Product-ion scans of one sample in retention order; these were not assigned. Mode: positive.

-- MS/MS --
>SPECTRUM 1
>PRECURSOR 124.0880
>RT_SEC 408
# Product m/z|Height
83.052|59
124.088|1000

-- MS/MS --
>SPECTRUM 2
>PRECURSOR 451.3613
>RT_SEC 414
# Product m/z|Height
95.086|382
108.088|270
133.088|491
139.150|273
265.125|285
283.172|288
346.247|300
375.323|270
386.310|341
399.324|416
417.298|318
431.315|401
449.322|288
451.361|1000

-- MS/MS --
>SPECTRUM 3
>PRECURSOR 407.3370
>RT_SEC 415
# Product m/z|Height
89.062|618
99.084|332
133.087|714
167.178|277
216.182|269
217.121|281
220.098|307
235.177|319
239.147|454
243.059|277
258.033|294
275.202|281
405.245|395
407.332|1000

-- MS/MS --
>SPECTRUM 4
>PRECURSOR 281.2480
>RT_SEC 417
# Product m/z|Height
93.074|574
95.088|469
97.103|796
107.088|481
121.103|654
150.032|741
156.147|463
175.148|753
179.143|568
193.151|642
242.242|457
245.227|1000
263.236|710
281.245|624

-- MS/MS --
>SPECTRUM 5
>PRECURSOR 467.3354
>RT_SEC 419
# Product m/z|Height
97.104|450
102.067|537
153.143|611
169.098|523
198.139|483
205.131|470
225.224|543
279.243|470
325.285|557
385.315|456
403.322|1000
449.325|987
465.301|557
465.335|550

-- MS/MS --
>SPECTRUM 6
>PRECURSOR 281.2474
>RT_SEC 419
# Product m/z|Height
81.072|434
83.086|844
95.085|425
101.059|387
111.118|627
143.106|580
150.030|594
163.151|552
175.149|453
181.132|453
186.110|373
207.182|354
245.224|708
263.236|1000

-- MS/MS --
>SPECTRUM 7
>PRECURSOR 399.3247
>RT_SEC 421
# Product m/z|Height
95.084|172
119.089|145
149.131|157
163.153|141
175.152|252
179.150|159
191.180|393
195.136|333
207.137|190
209.158|207
311.294|174
365.841|159
381.356|184
399.321|1000

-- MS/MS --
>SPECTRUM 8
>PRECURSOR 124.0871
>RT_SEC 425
# Product m/z|Height
123.091|110
123.119|53
124.039|132
124.087|1000

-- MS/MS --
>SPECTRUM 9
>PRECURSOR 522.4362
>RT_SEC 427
# Product m/z|Height
145.124|1000
146.126|126
217.181|104
218.184|36
289.237|222
505.410|199
506.412|73
522.433|134

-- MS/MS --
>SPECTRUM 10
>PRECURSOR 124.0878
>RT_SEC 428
# Product m/z|Height
107.063|122
124.088|1000

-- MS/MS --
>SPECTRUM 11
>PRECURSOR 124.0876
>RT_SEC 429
# Product m/z|Height
83.087|78
124.088|1000

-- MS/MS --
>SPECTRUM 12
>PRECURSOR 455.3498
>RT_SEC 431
# Product m/z|Height
171.117|581
187.112|399
190.168|404
207.175|783
215.107|394
219.188|439
229.160|439
233.156|379
244.179|389
291.195|379
379.311|445
434.369|465
435.352|465
453.340|1000

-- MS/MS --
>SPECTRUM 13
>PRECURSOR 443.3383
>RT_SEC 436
# Product m/z|Height
109.103|119
143.086|106
225.120|107
235.161|94
407.331|150
408.321|136
409.357|131
423.332|89
425.340|206
426.337|174
427.347|95
441.298|111
441.337|92
443.337|1000

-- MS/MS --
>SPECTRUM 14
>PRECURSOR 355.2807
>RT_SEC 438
# Product m/z|Height
76.041|191
97.102|196
113.080|183
135.083|218
135.125|199
151.081|223
177.130|194
265.216|188
275.275|196
332.307|218
336.298|204
338.337|234
353.270|239
355.282|1000

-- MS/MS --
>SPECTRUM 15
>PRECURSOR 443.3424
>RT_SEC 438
# Product m/z|Height
125.130|586
161.134|403
171.121|519
173.096|569
174.098|470
191.109|552
255.139|403
269.108|486
269.154|414
407.288|470
407.327|1000
423.332|657
425.302|481
425.337|966

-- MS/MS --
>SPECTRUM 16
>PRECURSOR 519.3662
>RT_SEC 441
# Product m/z|Height
121.105|349
136.116|463
229.154|500
239.114|385
270.320|436
275.162|390
364.224|390
429.340|1000
430.340|569
457.331|885
475.319|390
499.288|449
503.338|454
517.331|486

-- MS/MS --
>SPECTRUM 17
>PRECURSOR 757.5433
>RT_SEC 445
# Product m/z|Height
178.100|52
188.122|52
305.153|51
412.942|62
443.295|118
446.306|63
559.292|52
668.447|51
739.668|62
754.451|51
754.518|50
755.446|67
755.527|65
757.540|1000

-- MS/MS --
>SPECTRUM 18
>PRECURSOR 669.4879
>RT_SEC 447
# Product m/z|Height
99.092|32
109.068|32
109.107|40
146.111|34
249.178|35
355.245|162
357.264|33
479.372|35
589.419|68
591.420|37
649.464|33
664.168|32
667.463|82
669.489|1000

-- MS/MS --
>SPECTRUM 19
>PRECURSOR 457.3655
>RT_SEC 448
# Product m/z|Height
171.117|386
213.159|462
234.191|454
243.208|391
325.300|496
409.350|378
410.346|634
421.346|853
423.367|399
425.339|466
439.356|1000
441.372|517
455.303|584
455.353|731

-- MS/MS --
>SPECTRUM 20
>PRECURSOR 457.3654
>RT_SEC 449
# Product m/z|Height
121.103|355
149.131|439
173.134|399
189.163|434
215.145|504
226.153|355
325.295|399
326.296|430
387.374|347
421.341|447
425.339|461
437.336|544
439.357|1000
455.349|864

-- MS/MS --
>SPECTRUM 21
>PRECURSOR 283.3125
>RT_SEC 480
# Product m/z|Height
97.119|722
121.122|332
135.141|419
139.136|314
143.134|436
149.160|528
153.153|390
177.196|375
199.207|379
247.286|1000
248.285|354
265.301|907
266.305|381
283.313|804

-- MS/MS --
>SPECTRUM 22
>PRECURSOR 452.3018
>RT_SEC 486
# Product m/z|Height
147.124|132
154.126|136
166.095|130
167.136|134
215.145|142
229.200|144
275.179|136
285.157|144
355.245|140
385.350|130
389.333|134
442.314|219
449.351|161
452.302|1000

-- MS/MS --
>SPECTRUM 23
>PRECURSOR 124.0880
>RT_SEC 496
# Product m/z|Height
103.059|37
107.049|32
111.943|21
124.088|1000

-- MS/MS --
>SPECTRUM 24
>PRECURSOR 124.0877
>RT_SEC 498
# Product m/z|Height
108.067|34
124.088|1000

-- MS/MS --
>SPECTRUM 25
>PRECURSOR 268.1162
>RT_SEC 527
# Product m/z|Height
87.046|261
101.060|174
112.080|152
161.096|126
172.099|811
173.097|118
186.112|574
187.116|261
193.093|135
194.079|176
208.105|180
225.206|131
249.141|203
268.118|1000

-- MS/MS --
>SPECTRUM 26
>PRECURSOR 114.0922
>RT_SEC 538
# Product m/z|Height
96.082|98
114.094|1000

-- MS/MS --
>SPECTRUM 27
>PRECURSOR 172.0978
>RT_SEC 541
# Product m/z|Height
86.065|202
87.049|289
102.067|227
155.102|112
172.099|1000

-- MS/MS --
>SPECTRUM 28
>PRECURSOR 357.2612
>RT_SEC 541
# Product m/z|Height
90.978|98
156.109|86
173.983|96
184.889|124
186.113|96
202.894|82
210.225|98
254.256|112
273.148|89
315.115|87
339.221|101
355.284|246
355.370|103
357.263|1000

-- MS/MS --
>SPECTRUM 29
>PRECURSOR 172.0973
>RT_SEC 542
# Product m/z|Height
87.047|407
112.076|130
129.066|204
129.136|170
144.101|127
172.099|1000

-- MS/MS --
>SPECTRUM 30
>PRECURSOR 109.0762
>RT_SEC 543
# Product m/z|Height
93.056|241
109.077|1000

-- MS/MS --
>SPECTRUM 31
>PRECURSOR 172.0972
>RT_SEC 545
# Product m/z|Height
87.044|455
172.094|1000

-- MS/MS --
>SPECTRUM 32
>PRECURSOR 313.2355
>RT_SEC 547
# Product m/z|Height
102.073|159
107.968|129
119.035|197
133.085|132
137.073|139
171.097|127
176.047|149
202.096|132
216.140|139
232.159|144
271.131|209
281.183|142
311.251|167
313.238|1000

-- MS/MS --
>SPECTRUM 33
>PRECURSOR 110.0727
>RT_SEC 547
# Product m/z|Height
97.010|251
110.074|1000

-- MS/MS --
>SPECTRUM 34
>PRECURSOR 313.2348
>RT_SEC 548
# Product m/z|Height
91.063|129
99.120|216
107.086|178
147.056|153
156.111|160
172.116|141
196.094|146
211.102|136
254.110|141
272.176|232
277.227|127
296.190|153
311.198|150
313.236|1000

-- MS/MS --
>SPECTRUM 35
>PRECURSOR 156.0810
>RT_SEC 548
# Product m/z|Height
85.077|192
109.122|248
115.084|184
115.965|207
156.082|1000

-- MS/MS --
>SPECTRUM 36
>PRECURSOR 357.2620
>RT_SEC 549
# Product m/z|Height
80.960|103
113.105|124
125.133|95
159.046|130
185.052|99
190.110|128
242.830|88
273.211|109
329.069|114
331.178|107
337.284|97
355.194|126
355.283|292
357.260|1000

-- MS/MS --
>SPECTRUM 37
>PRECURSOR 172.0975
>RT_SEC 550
# Product m/z|Height
82.070|240
87.042|302
112.059|235
128.045|302
157.122|240
172.101|1000

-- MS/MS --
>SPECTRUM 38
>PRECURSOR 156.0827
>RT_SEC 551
# Product m/z|Height
111.087|168
113.107|154
129.073|168
156.081|1000

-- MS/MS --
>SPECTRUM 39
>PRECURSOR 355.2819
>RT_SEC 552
# Product m/z|Height
158.964|89
212.213|102
218.918|103
226.949|198
251.045|117
275.275|103
285.178|95
299.177|93
313.297|91
336.273|112
353.218|95
353.261|112
353.361|102
355.282|1000

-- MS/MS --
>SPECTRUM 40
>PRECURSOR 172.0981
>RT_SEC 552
# Product m/z|Height
87.042|385
112.074|324
137.068|246
172.100|1000

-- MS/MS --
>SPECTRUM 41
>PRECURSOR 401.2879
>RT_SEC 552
# Product m/z|Height
82.951|88
150.126|85
173.132|82
198.022|77
216.082|77
235.022|94
274.108|83
289.092|97
331.189|80
344.149|96
362.317|89
399.232|102
399.310|250
401.287|1000

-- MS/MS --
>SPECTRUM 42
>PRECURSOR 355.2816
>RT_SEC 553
# Product m/z|Height
97.102|69
113.110|68
122.069|68
124.114|74
125.106|61
142.146|72
158.963|56
181.162|75
212.088|62
312.105|57
336.277|68
338.346|111
353.345|122
355.282|1000

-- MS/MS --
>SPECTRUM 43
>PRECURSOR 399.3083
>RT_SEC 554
# Product m/z|Height
109.107|175
122.111|151
172.101|146
172.985|149
216.123|151
219.208|120
240.083|113
254.096|126
305.142|117
332.101|106
340.350|137
345.135|122
397.325|322
399.308|1000

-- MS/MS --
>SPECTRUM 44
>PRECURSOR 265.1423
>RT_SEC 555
# Product m/z|Height
108.084|253
148.085|167
148.984|149
166.113|184
172.103|208
189.095|253
206.135|167
209.111|198
218.030|194
223.108|240
225.102|181
229.198|153
249.142|191
265.143|1000

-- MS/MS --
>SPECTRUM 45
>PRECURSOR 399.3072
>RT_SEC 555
# Product m/z|Height
127.077|152
127.093|162
154.877|160
172.097|162
189.157|150
202.113|150
254.101|289
287.179|150
358.193|162
361.281|185
372.219|152
380.319|145
397.349|165
399.310|1000

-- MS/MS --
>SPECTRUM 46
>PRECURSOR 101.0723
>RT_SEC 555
# Product m/z|Height
101.072|1000
101.099|138
101.515|734

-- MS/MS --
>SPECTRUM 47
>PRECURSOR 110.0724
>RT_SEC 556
# Product m/z|Height
88.007|254
97.010|179
110.073|1000

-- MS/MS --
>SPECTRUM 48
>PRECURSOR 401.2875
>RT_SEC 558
# Product m/z|Height
124.094|232
177.133|144
254.093|177
283.264|156
284.826|168
284.849|162
289.245|156
292.102|205
301.213|180
324.816|159
361.198|193
399.214|312
399.311|712
401.289|1000

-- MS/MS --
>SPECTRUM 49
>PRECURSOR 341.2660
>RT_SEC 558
# Product m/z|Height
114.095|293
138.090|335
143.108|309
152.084|272
163.085|387
183.099|351
186.117|298
203.092|283
214.088|267
283.157|314
301.133|382
302.076|351
309.211|325
341.265|1000

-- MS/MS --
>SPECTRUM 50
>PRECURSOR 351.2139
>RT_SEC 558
# Product m/z|Height
175.128|173
184.057|137
195.123|194
239.154|142
255.154|152
293.187|147
309.131|145
321.307|150
322.324|163
333.301|258
334.166|171
335.284|158
349.193|163
351.212|1000

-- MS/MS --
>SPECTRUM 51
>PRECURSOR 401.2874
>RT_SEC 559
# Product m/z|Height
123.046|187
124.039|154
204.079|143
219.026|174
222.986|157
231.173|171
269.872|149
295.055|162
333.156|132
334.115|149
399.220|229
399.269|124
399.310|967
401.289|1000

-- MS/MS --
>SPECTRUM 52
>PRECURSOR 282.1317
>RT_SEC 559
# Product m/z|Height
82.945|325
87.047|304
99.118|262
101.059|335
112.078|267
182.089|293
186.109|1000
187.116|314
200.128|309
205.092|366
238.120|309
240.105|278
257.123|330
265.112|314

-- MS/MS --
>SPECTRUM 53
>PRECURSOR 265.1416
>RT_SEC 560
# Product m/z|Height
80.948|186
128.955|157
165.113|129
166.103|132
167.072|123
174.101|230
186.110|151
206.135|160
209.115|154
217.007|123
225.048|138
249.143|170
263.187|113
265.145|1000

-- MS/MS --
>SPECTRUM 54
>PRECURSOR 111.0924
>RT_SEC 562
# Product m/z|Height
94.108|26
97.010|130
111.093|1000

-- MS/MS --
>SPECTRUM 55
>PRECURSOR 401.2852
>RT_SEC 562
# Product m/z|Height
213.112|103
216.922|97
243.068|93
255.103|99
286.041|89
333.011|101
333.773|115
335.985|105
347.210|180
360.220|123
399.210|91
399.309|691
399.416|103
401.289|1000

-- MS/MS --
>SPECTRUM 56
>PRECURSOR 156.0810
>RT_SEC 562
# Product m/z|Height
111.135|117
154.089|133
156.082|1000

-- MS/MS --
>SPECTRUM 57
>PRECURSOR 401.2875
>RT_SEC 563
# Product m/z|Height
151.112|150
158.082|76
220.054|79
226.949|115
234.964|81
263.019|81
329.216|81
343.221|145
357.156|93
377.222|86
399.071|108
399.208|111
399.306|903
401.285|1000

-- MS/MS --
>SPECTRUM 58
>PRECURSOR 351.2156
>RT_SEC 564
# Product m/z|Height
75.027|246
161.136|224
177.112|221
187.134|235
212.123|246
216.932|256
216.974|256
226.963|278
233.075|253
283.155|224
335.281|324
349.038|295
349.195|399
351.213|1000

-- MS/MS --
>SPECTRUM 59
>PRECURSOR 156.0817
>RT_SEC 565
# Product m/z|Height
109.078|200
114.071|119
134.114|48
140.106|144
156.082|1000

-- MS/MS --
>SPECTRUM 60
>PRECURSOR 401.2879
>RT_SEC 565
# Product m/z|Height
148.960|122
171.063|125
199.072|122
203.067|135
212.091|128
216.006|156
254.107|117
256.069|128
284.272|174
298.002|120
319.157|143
343.224|151
399.306|1000
401.291|870

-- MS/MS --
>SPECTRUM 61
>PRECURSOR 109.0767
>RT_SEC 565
# Product m/z|Height
98.950|110
109.076|1000

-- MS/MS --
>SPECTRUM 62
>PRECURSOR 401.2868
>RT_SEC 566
# Product m/z|Height
114.067|62
124.078|77
127.113|63
169.098|68
172.095|49
181.092|72
184.889|93
194.932|61
218.127|52
268.115|58
287.108|70
344.072|54
399.307|349
401.288|1000

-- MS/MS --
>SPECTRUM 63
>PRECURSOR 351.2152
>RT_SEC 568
# Product m/z|Height
151.100|148
159.119|113
165.171|107
167.142|126
220.078|113
222.109|137
233.121|122
289.948|113
293.153|120
310.142|111
333.300|122
335.279|196
349.198|144
351.212|1000

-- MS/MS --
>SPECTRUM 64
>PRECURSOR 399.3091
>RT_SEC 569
# Product m/z|Height
87.049|149
154.101|97
216.018|123
229.077|127
232.981|144
254.100|261
289.153|121
301.141|119
315.173|127
333.175|131
365.196|119
382.410|164
397.226|144
399.310|1000

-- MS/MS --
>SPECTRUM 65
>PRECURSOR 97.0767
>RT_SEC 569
# Product m/z|Height
97.076|1000

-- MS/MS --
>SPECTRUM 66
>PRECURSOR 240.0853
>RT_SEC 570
# Product m/z|Height
87.047|244
90.978|212
115.967|109
153.089|121
154.096|135
158.079|199
171.097|113
172.097|1000
173.100|259
182.132|96
186.220|127
187.004|101
194.078|121
240.084|394

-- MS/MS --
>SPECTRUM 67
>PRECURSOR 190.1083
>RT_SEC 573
# Product m/z|Height
87.046|309
130.087|397
131.072|169
131.090|230
147.093|125
148.100|153
172.095|174
174.069|144
190.109|1000

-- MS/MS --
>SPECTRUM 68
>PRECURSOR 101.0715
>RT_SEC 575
# Product m/z|Height
101.072|1000
101.109|143

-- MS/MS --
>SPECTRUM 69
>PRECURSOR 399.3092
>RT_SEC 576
# Product m/z|Height
142.951|104
171.037|115
172.101|290
193.018|146
230.877|115
249.112|153
254.105|173
271.151|108
329.234|126
343.217|113
356.172|106
397.198|119
397.313|175
399.310|1000

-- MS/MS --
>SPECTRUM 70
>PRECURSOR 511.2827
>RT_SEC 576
# Product m/z|Height
142.941|1000
173.108|312
182.898|250
184.886|362
186.113|277
267.153|393
268.170|286
282.133|286
315.013|250
417.235|259
470.378|254
508.545|250
509.584|482
511.283|353

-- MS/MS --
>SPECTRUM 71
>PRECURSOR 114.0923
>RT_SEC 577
# Product m/z|Height
113.103|120
114.054|19
114.073|125
114.092|1000
114.127|34

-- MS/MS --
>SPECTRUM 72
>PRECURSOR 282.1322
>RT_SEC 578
# Product m/z|Height
85.066|349
87.045|434
109.037|388
122.034|355
171.097|316
186.114|1000
195.095|342
200.127|756
211.128|349
215.066|329
224.139|296
227.125|329
265.137|428
282.131|579

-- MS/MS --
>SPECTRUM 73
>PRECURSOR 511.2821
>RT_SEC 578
# Product m/z|Height
102.067|293
142.940|1000
172.097|498
181.041|354
189.127|298
216.926|321
225.224|307
236.238|586
254.097|488
282.281|279
373.712|298
508.381|293
508.585|544
511.285|847

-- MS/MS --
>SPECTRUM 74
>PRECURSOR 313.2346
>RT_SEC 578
# Product m/z|Height
80.957|175
99.090|164
107.966|183
149.057|156
167.057|186
172.113|178
177.051|169
177.120|156
253.157|178
254.104|172
256.827|150
296.104|161
311.277|150
313.237|1000

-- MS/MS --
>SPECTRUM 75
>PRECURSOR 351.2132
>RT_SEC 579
# Product m/z|Height
85.073|155
89.062|305
123.095|138
151.101|143
176.029|152
184.983|160
193.082|143
253.068|157
282.131|138
283.158|167
331.822|148
333.302|252
349.201|657
351.213|1000

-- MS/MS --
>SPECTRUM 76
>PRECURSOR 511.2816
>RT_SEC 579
# Product m/z|Height
142.938|1000
155.085|260
177.053|268
224.044|241
236.236|479
264.297|245
265.137|400
267.154|332
267.166|238
268.115|268
268.167|275
385.190|302
492.477|374
493.479|264

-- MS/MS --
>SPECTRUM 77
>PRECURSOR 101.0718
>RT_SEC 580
# Product m/z|Height
100.048|134
101.071|1000
101.107|177

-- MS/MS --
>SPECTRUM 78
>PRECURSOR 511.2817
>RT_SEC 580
# Product m/z|Height
85.077|223
142.940|1000
205.048|193
236.236|513
254.101|283
267.159|300
274.190|187
283.149|250
344.872|220
381.158|220
469.369|233
469.809|190
470.384|247
509.572|300

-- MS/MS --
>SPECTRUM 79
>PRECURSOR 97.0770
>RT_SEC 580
# Product m/z|Height
95.904|107
96.043|281
96.056|268
97.077|1000

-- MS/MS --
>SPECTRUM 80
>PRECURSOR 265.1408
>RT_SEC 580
# Product m/z|Height
80.948|183
123.090|226
128.114|253
128.957|339
132.988|230
140.115|214
165.120|210
172.099|389
186.115|343
218.003|191
224.094|210
225.037|214
253.977|163
265.141|1000

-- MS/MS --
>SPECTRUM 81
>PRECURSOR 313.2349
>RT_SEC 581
# Product m/z|Height
158.963|138
172.102|114
173.097|125
175.051|129
183.077|111
184.892|143
192.767|134
228.139|174
254.122|125
255.112|136
269.144|120
296.258|134
311.315|207
313.234|1000

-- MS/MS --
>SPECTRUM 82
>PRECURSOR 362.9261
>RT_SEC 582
# Product m/z|Height
90.979|301
158.965|764
161.129|218
168.122|269
172.094|204
226.072|287
226.953|801
265.079|259
302.214|227
317.215|222
334.114|259
349.298|292
361.147|1000
361.224|287

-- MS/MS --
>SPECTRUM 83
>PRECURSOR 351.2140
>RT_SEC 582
# Product m/z|Height
143.127|121
149.023|125
158.966|123
216.972|119
223.134|119
260.131|128
263.164|158
268.108|123
331.192|130
333.204|128
335.282|225
336.285|201
349.199|238
351.213|1000

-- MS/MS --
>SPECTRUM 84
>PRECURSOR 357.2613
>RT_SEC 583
# Product m/z|Height
96.092|71
124.092|86
153.088|76
163.002|69
184.886|129
185.891|88
227.153|66
231.055|66
241.070|70
299.150|74
310.825|69
355.247|69
355.282|457
357.263|1000

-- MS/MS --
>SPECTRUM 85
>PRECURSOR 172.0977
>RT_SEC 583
# Product m/z|Height
87.046|277
102.067|217
114.091|221
139.833|97
140.066|243
157.059|225
169.083|139
172.099|1000

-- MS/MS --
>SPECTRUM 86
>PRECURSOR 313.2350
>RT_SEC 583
# Product m/z|Height
87.047|91
123.042|129
175.963|101
176.031|99
177.011|81
177.046|131
238.125|98
239.139|88
254.108|101
255.121|88
270.143|94
311.149|104
311.301|81
313.237|1000

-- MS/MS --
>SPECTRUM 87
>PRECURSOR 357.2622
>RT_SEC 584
# Product m/z|Height
107.964|58
163.113|39
190.127|54
199.095|61
221.008|55
256.120|57
278.218|44
285.111|50
289.177|42
290.043|53
355.141|53
355.282|192
355.411|49
357.261|1000

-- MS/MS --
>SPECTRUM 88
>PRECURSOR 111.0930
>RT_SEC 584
# Product m/z|Height
91.010|146
98.966|157
106.019|119
111.092|1000

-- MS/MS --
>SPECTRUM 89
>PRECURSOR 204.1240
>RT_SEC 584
# Product m/z|Height
109.076|139
110.073|126
124.083|134
130.083|134
133.972|146
137.987|108
148.105|162
161.076|144
163.074|111
163.907|116
175.099|149
176.116|134
189.097|121
204.125|1000

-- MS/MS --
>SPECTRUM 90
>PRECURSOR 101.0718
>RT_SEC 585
# Product m/z|Height
95.798|31
101.071|1000

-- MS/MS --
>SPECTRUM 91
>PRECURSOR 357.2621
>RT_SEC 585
# Product m/z|Height
89.060|52
126.080|67
184.892|70
190.909|62
209.117|43
217.089|64
220.999|51
288.951|55
289.170|40
298.978|39
315.197|41
340.292|91
355.281|336
357.263|1000

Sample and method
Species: Homo sapiens
Acquired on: maXis
Preparation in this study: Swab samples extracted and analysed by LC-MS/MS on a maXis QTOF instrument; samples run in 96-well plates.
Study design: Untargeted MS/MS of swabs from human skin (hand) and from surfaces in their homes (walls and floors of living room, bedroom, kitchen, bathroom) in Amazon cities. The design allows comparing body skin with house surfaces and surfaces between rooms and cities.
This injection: material: skin of right hand
Project: Amazon skin and environmental samples
Tags: Amazon, skin, environment
